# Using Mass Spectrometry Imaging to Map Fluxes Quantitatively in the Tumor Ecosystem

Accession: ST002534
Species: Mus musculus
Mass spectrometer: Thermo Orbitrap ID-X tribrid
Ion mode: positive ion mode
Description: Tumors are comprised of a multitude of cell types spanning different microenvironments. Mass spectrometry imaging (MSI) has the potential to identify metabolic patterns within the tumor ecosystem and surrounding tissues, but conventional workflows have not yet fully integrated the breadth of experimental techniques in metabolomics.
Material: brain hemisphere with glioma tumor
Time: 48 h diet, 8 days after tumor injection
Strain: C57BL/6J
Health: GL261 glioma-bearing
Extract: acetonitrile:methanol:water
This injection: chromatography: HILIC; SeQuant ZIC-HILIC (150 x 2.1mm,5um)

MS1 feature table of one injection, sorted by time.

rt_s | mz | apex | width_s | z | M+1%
142 | 104.071 | 5.9e4 | 37 | - | -
142 | 95.060 | 3.6e4 | 7 | - | -
142 | 234.077 | 2.7e4 | 18 | - | -
144 | 213.098 | 3.5e4 | 35 | - | -
146 | 80.049 | 6.5e4 | 7 | - | -
146 | 326.372 | 5.8e4 | 11 | - | -
146 | 665.583 | 5.0e4 | 11 | - | -
148 | 93.040 | 4.0e4 | 74 | - | -
177 | 202.078 | 2.4e3 | 164 | - | -
189 | 202.075 | 2.9e2 | 81 | - | -
262 | 213.098 | 6.4e4 | 9 | - | -
264 | 212.104 | 5.3e4 | 7 | - | -
266 | 190.107 | 6.6e4 | 13 | - | -
266 | 138.091 | 5.2e4 | 20 | - | -
270 | 203.103 | 5.4e4 | 9 | - | -
272 | 321.298 | 4.9e4 | 22 | - | -
272 | 224.113 | 4.0e4 | 11 | - | -
272 | 93.040 | 3.4e4 | 18 | - | -
273 | 164.092 | 2.5e4 | 13 | - | -
275 | 204.086 | 3.7e4 | 18 | - | -
277 | 244.129 | 6.0e4 | 11 | - | -
277 | 121.966 | 5.6e4 | 9 | - | -
277 | 455.180 | 4.1e4 | 11 | - | -
277 | 159.092 | 3.7e4 | 11 | - | -
277 | 86.096 | 3.2e4 | 17 | - | -
277 | 214.253 | 2.1e4 | 32 | - | -
279 | 95.024 | 3.2e4 | 7 | - | -
279 | 130.159 | 3.1e4 | 15 | - | -
279 | 132.081 | 2.4e4 | 11 | - | -
279 | 121.086 | 1.8e4 | 22 | - | -
281 | 113.047 | 2.2e4 | 7 | - | -
283 | 104.037 | 5.3e4 | 17 | - | -
283 | 80.049 | 4.5e4 | 19 | - | -
283 | 88.112 | 3.0e4 | 24 | - | -
283 | 114.091 | 1.7e4 | 13 | - | -
283 | 172.116 | 1.6e4 | 30 | - | -
283 | 90.091 | 1.6e4 | 22 | - | -
284 | 121.966 | 5.0e4 | 9 | - | -
284 | 248.237 | 3.7e4 | 28 | - | -
284 | 93.045 | 1.3e4 | 19 | - | -
